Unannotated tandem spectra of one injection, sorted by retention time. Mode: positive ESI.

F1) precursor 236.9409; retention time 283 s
101.100:13 102.110:2 107.971:5 118.054:100 149.993:7 159.110:6 163.184:2 175.108:4 177.015:9 177.943:3 189.189:4 191.054:3 192.082:3 195.066:23 199.180:3 203.084:4 207.111:2 217.063:9 218.072:2 219.097:4

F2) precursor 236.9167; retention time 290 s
108.109:3 109.101:3 118.065:31 119.111:2 121.092:3 131.076:2 149.977:3 159.159:5 161.100:3 163.102:31 175.062:3 177.067:11 189.147:2 191.119:5 194.101:3 195.010:4 201.109:7 205.126:4 217.172:3 219.127:100 220.024:4

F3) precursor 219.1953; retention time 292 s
108.103:19 121.084:16 137.147:31 144.058:17 145.087:77 147.032:90 149.115:26 157.022:41 159.162:26 161.021:64 163.159:100 171.109:69 173.128:28 174.115:25 174.991:53 177.083:26 182.990:16 190.959:16 199.054:38 199.214:28 200.039:27 200.969:81 201.229:83

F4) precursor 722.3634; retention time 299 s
396.308:9 412.378:3 414.312:32 415.311:10 558.347:2 565.650:2 574.302:5 575.335:4 576.334:95 577.365:33 578.336:4 675.982:4 702.138:2 702.442:2 704.403:100 705.368:46 705.564:7 706.430:11 720.399:15

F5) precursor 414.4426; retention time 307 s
176.986:4 250.936:2 335.072:6 336.126:2 360.054:3 367.103:3 368.104:3 379.128:5 394.188:3 394.935:3 395.317:4 396.086:100 397.058:24 397.270:3 398.297:2 412.292:25

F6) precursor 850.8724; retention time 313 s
378.335:3 396.330:24 397.327:6 558.352:4 559.384:3 704.411:100 705.409:49 706.366:9

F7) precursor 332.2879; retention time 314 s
159.084:11 186.022:9 195.178:19 196.980:14 199.213:11 228.053:23 229.027:83 230.006:12 244.972:14 260.044:30 263.147:15 271.115:25 272.075:15 274.189:9 279.046:13 290.147:17 292.835:23 302.081:11 308.835:9 313.155:100 313.356:35 314.151:71 315.100:45 316.240:11 323.178:11 324.042:19 326.397:12 329.210:9

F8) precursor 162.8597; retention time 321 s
105.043:8 119.111:100 119.846:13 120.140:7 123.019:6 144.115:3

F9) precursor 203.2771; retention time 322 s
105.075:24 107.075:14 119.103:71 121.112:6 133.158:52 134.135:3 135.132:11 141.989:2 144.069:8 145.087:9 146.054:4 147.118:52 154.811:15 155.013:34 156.032:4 159.147:3 161.103:100 162.113:3 175.109:81 178.990:7 185.947:18

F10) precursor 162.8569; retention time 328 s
107.122:15 119.104:100 121.084:5 144.034:16

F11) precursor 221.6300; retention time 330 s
107.082:3 119.079:7 120.135:2 121.097:5 133.083:5 147.052:4 161.148:25 162.047:3 163.127:100 164.117:3 175.157:4 176.988:5 203.131:40

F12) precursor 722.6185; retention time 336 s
367.311:2 378.320:39 379.275:15 380.429:3 394.337:4 396.280:33 397.305:6 398.232:4 414.328:21 415.342:5 558.257:5 559.501:2 560.313:3 574.297:4 576.288:46 576.739:2 577.260:17 578.274:5 587.916:2 663.451:3 675.049:4 684.914:3 702.993:3 704.374:100 705.380:46 706.455:15 713.950:2 720.375:29

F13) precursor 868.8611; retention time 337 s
378.379:10 380.288:4 381.238:6 396.341:5 398.394:9 412.279:6 414.313:25 415.335:8 416.339:17 576.319:4 704.320:8 705.258:4 706.361:5 707.384:4 720.336:13 721.292:3 721.494:3 722.402:85 723.415:36 724.432:66 800.832:3 808.142:3 848.587:4 849.426:5 850.455:100 851.473:61 852.489:17 866.450:73

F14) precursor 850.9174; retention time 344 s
362.254:2 364.292:24 365.303:3 377.338:3 378.285:8 379.320:7 380.276:11 394.297:6 395.374:2 396.336:36 397.342:8 398.334:9 560.397:3 704.421:100 705.386:50 706.389:52 707.356:3 829.945:3 834.307:3 834.481:3 835.384:3 848.405:2

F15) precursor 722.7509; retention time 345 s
253.180:5 396.357:3 704.398:100 704.614:19 705.349:49 706.368:12

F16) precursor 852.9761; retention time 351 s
398.308:22 399.314:8 561.367:2 706.422:100 707.396:46 708.392:13

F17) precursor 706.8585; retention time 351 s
380.326:3 382.249:3 398.298:31 399.252:4 560.333:100 561.374:33 562.330:9

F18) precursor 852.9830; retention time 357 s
380.328:5 398.335:19 399.350:5 560.359:2 561.360:2 706.420:100 707.387:49 708.419:12

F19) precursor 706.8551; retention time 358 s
366.298:2 380.305:7 398.322:32 399.316:7 560.357:100 561.364:32 562.392:6 704.385:4

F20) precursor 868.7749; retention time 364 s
380.396:6 398.339:37 399.327:9 560.433:4 561.315:2 704.309:4 705.327:5 706.425:100 707.410:37 708.390:8 722.463:97 723.448:37 724.402:13 777.922:3 779.971:2 804.978:3 820.025:3 829.950:2 834.451:4 848.036:4 848.511:6 849.058:3 849.270:3 850.519:7 851.420:10 864.512:21 865.486:39 866.462:34

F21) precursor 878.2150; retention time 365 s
398.250:48 640.092:36 667.900:46 686.616:38 696.107:38 706.350:78 707.418:64 711.649:36 718.392:52 732.200:46 783.366:35 792.361:37 802.054:71 815.013:61 829.679:45 831.029:80 831.751:35 832.020:97 839.968:38 840.924:34 841.830:40 850.732:34 857.926:100 858.107:42 858.479:38 858.725:41 859.153:82 859.966:74

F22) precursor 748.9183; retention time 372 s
380.332:7 381.288:4 398.316:37 399.329:5 426.306:22 427.341:10 512.276:5 513.468:2 542.329:8 543.325:3 560.331:84 561.386:26 562.396:6 588.340:100 589.336:39 590.302:8 602.353:32 603.394:13 604.409:5 618.329:6 670.303:3 688.386:64 689.442:26 690.368:5 726.334:3 730.277:2 746.351:3

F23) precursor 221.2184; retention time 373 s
105.121:5 107.089:2 109.136:9 111.065:2 119.089:7 133.091:10 144.964:3 145.164:3 147.102:20 149.090:3 161.120:28 163.161:36 175.113:5 177.102:10 201.145:7 201.990:3 203.156:100

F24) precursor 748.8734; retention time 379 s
380.261:14 398.311:37 426.260:24 466.079:10 512.117:9 560.329:65 561.305:30 562.416:9 588.312:100 589.369:54 602.347:44 603.420:13 618.356:8 679.964:9 686.693:9 688.428:76 689.439:26 690.380:14 701.081:14 702.315:7 702.729:7 711.054:15 713.914:8 718.472:13 728.855:10 729.938:15 731.282:11 732.401:62

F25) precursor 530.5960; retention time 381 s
229.052:25 279.141:24 307.137:18 366.317:19 398.316:100 399.300:27 425.140:22 436.933:20 454.143:22 457.320:19 483.051:23 484.008:21 485.192:22 486.041:29 487.976:29 490.088:39 492.950:30 494.215:29 508.252:22 511.168:92 511.702:22 512.200:57 512.920:47 513.194:40 513.753:22 514.053:25 514.330:27 515.202:22

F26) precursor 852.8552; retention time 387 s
380.295:3 398.330:24 399.355:5 560.434:4 706.423:100 707.429:48 708.424:9

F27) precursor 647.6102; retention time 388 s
472.301:4 500.364:7 501.328:3 506.280:4 516.262:4 534.278:3 541.353:3 557.282:24 558.308:10 559.401:3 575.256:7 576.297:3 583.258:3 585.320:21 586.258:5 601.354:15 602.397:6 603.276:100 604.275:31 605.265:7 611.309:7 612.292:5 619.312:15 620.370:4 629.261:85 630.283:28 631.273:6

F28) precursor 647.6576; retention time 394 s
387.217:4 462.274:4 472.223:3 490.190:3 500.296:6 501.316:3 534.313:4 541.342:2 557.345:16 558.343:8 559.306:3 575.286:4 576.309:4 583.353:4 584.356:4 585.333:13 601.355:18 602.297:7 603.288:100 604.297:25 605.324:4 611.275:10 619.308:12 620.265:5 627.271:5 629.289:72 630.293:22 631.240:4

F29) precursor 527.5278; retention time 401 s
270.178:3 273.090:17 279.201:7 296.034:4 323.376:4 337.109:3 348.991:4 353.057:6 354.084:4 355.154:43 356.106:10 367.231:20 367.991:3 368.307:3 369.225:4 428.085:4 439.221:15 440.246:10 441.176:3 451.990:4 457.219:54 458.279:23 459.236:7 482.272:4 492.260:4 509.238:100 510.259:18 511.281:3

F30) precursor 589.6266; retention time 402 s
181.146:8 197.090:3 209.127:16 210.069:3 268.107:7 293.816:3 294.160:4 322.133:100 323.141:14 381.229:19 393.202:67 394.122:8 405.139:4 427.293:5 476.243:5 544.309:3 571.337:4

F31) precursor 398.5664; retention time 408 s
126.146:18 128.999:54 141.151:31 143.029:18 145.051:54 147.056:63 153.200:20 157.061:100 159.092:47 171.015:24 173.152:44 177.126:30 183.050:68 185.119:34 199.056:18 206.084:16 211.100:28 219.116:23 242.053:36 256.178:16 321.116:25 327.187:30 327.356:24 331.991:17 341.303:29 382.332:20 383.340:16 384.334:18

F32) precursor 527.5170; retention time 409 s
271.048:7 273.143:16 274.206:14 353.177:9 355.155:75 356.100:26 367.161:38 368.191:16 375.242:8 397.085:9 398.991:14 439.243:19 446.074:12 454.098:18 457.150:90 458.116:10 459.205:31 460.140:12 474.178:11 490.043:37 491.145:7 492.050:17 492.257:9 506.087:13 508.135:27 509.255:100 510.252:63 511.169:35

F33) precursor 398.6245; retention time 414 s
119.052:30 121.115:26 126.114:53 141.109:29 142.169:90 157.110:78 159.130:34 177.178:22 178.116:27 185.115:38 197.145:60 211.271:54 214.032:33 219.226:26 225.103:67 238.147:43 253.076:90 255.161:36 283.316:38 327.319:83 335.137:39 338.099:40 351.053:23 354.292:34 380.416:57 381.262:52 382.200:100 383.269:26

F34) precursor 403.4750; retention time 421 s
223.149:8 225.196:7 239.160:8 241.149:11 243.163:6 251.138:6 253.158:10 255.186:5 257.161:8 259.171:5 267.243:7 271.200:8 277.099:9 291.209:8 309.186:9 327.233:7 331.208:7 339.193:6 345.206:6 349.244:19 355.211:17 367.256:76 368.256:10 373.258:13 384.202:12 385.235:100 386.259:18 401.352:17

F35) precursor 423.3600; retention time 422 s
203.035:100 239.146:9 241.045:6 243.174:10 261.151:13 265.101:7 281.136:10 287.066:6 294.149:6 299.163:10 307.099:11 336.286:8 337.138:7 351.226:7 353.199:11 361.217:8 365.323:11 375.306:9 376.058:9 377.138:10 379.235:8 387.233:16 395.271:6 403.221:33 404.201:22 405.236:66 406.167:14 415.928:10

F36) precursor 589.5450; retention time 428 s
181.171:9 209.139:19 268.174:9 293.204:4 294.108:5 322.144:76 323.153:17 354.225:4 381.193:21 382.201:5 383.279:4 393.200:100 394.225:6 406.164:3 409.301:4 426.305:7 476.356:5 478.314:4 495.160:3 506.277:48 543.939:4 557.312:8 558.285:7 570.099:6 570.932:3 571.225:11 571.992:5 573.312:5

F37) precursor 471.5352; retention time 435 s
161.198:22 173.081:11 199.095:17 227.173:35 238.082:14 245.162:92 246.135:26 257.108:12 259.180:35 295.179:17 323.161:10 339.256:24 340.175:44 347.119:13 401.277:10 409.275:12 419.356:17 426.221:27 428.262:67 435.243:14 437.279:25 441.248:30 442.012:14 452.292:39 453.276:41 454.253:33 454.947:16 455.282:100

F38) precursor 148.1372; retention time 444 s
103.051:25 104.897:48 105.214:36 130.959:100

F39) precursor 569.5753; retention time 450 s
353.200:15 509.294:100 510.280:25 511.309:5

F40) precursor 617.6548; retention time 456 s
181.121:8 209.093:13 210.117:4 294.038:6 295.082:2 296.164:6 321.220:2 322.150:91 323.171:15 324.113:3 392.775:4 393.235:31 394.280:5 405.294:2 409.246:15 410.263:3 421.236:100 422.226:10 504.226:3

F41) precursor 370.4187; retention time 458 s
161.093:4 257.233:3 261.070:2 262.056:3 284.019:8 285.069:4 293.314:2 296.257:3 300.265:4 308.283:2 310.344:8 317.773:2 328.954:12 329.997:3 334.312:7 345.932:2 346.187:2 346.388:4 346.754:4 347.114:6 347.335:5 347.819:7 348.251:4 348.717:3 350.292:24 351.198:17 352.304:100 353.215:11

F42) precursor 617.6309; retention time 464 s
181.078:11 182.117:4 209.113:11 210.167:3 286.147:3 293.739:3 294.087:12 296.147:7 297.090:2 322.147:93 323.170:16 324.204:3 393.242:28 394.218:5 405.190:2 409.258:18 421.253:100 422.206:22 504.204:5 544.804:2 563.555:3 590.085:3 599.329:6

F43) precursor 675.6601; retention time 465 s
415.285:4 443.243:2 444.204:2 500.432:3 528.302:5 529.246:3 534.292:6 544.055:3 562.249:2 569.340:2 585.312:19 586.370:15 603.355:6 611.239:3 613.301:12 614.388:6 629.343:15 630.367:4 631.324:100 632.307:36 633.390:9 639.246:9 640.303:6 647.360:14 648.324:4 657.298:60 658.299:22 659.465:4

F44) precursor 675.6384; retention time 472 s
528.382:5 534.281:5 553.361:4 562.223:4 585.368:29 586.381:9 587.295:7 603.256:6 612.331:5 613.286:24 614.348:11 628.978:6 629.302:15 629.912:5 630.338:12 631.357:100 632.320:40 633.173:6 639.254:8 640.283:9 641.153:4 647.328:15 648.328:6 656.026:4 656.254:11 657.322:72 658.290:31 659.403:15

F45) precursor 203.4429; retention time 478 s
109.137:31 119.124:27 119.941:4 121.110:44 133.114:51 135.134:8 147.095:100 161.114:71 162.116:3 175.134:66

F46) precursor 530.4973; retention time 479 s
149.108:6 205.219:41 242.013:7 244.122:15 264.026:14 265.235:6 277.069:21 278.042:5 289.990:7 292.047:95 293.079:26 321.042:23 397.022:5 404.678:6 412.120:15 412.655:6 413.106:7 466.185:77 467.181:33 494.151:7 495.176:9 496.255:7 499.130:16 501.098:14 511.216:5 512.250:100 513.173:43 514.311:8

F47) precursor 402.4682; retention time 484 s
135.181:2 149.128:12 163.165:3 205.162:100 206.159:13

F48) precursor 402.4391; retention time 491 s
135.134:7 149.133:13 163.028:2 201.081:13 205.167:100 206.152:12 311.103:3 329.062:7 336.037:2

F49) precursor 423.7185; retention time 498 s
185.196:11 215.095:10 229.114:10 263.121:10 267.101:18 281.134:18 293.122:9 295.170:14 307.162:13 321.224:14 323.231:14 325.163:12 335.186:21 339.193:11 341.240:12 347.262:10 353.202:31 354.141:15 365.197:10 367.152:10 377.301:11 379.319:10 387.288:15 395.283:41 396.249:14 405.245:100 406.225:32 407.226:34

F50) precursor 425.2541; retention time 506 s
187.133:7 237.134:5 265.143:8 267.176:5 279.144:5 281.166:7 283.182:14 291.169:4 293.142:12 295.205:5 307.199:11 309.191:13 311.192:26 312.196:8 319.225:6 323.151:6 325.183:17 327.201:5 337.186:13 379.284:19 380.289:4 389.262:18 390.282:7 397.258:24 398.289:6 405.330:8 407.259:100 408.261:25

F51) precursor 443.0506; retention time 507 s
175.181:3 267.218:7 281.146:3 283.243:12 285.181:5 286.200:3 295.174:3 307.169:9 309.212:4 311.184:13 313.206:4 323.178:5 325.221:20 337.186:6 341.232:4 343.205:3 353.126:5 379.317:12 389.281:9 397.282:75 398.275:5 405.241:3 407.276:36 408.268:5 423.275:23 424.290:9 425.290:100 426.321:14

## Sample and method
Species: Fungi
Instrument: amaZon X
Preparation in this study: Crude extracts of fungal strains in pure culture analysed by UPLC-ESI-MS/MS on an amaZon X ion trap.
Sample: method: UPLC-ESI-MS/MS, amaZon X; material: crude extract of pure fungal culture; setting: root endosphere isolate
Study: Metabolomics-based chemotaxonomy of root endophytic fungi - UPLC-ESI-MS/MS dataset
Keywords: Endophytes, Fungi
Repository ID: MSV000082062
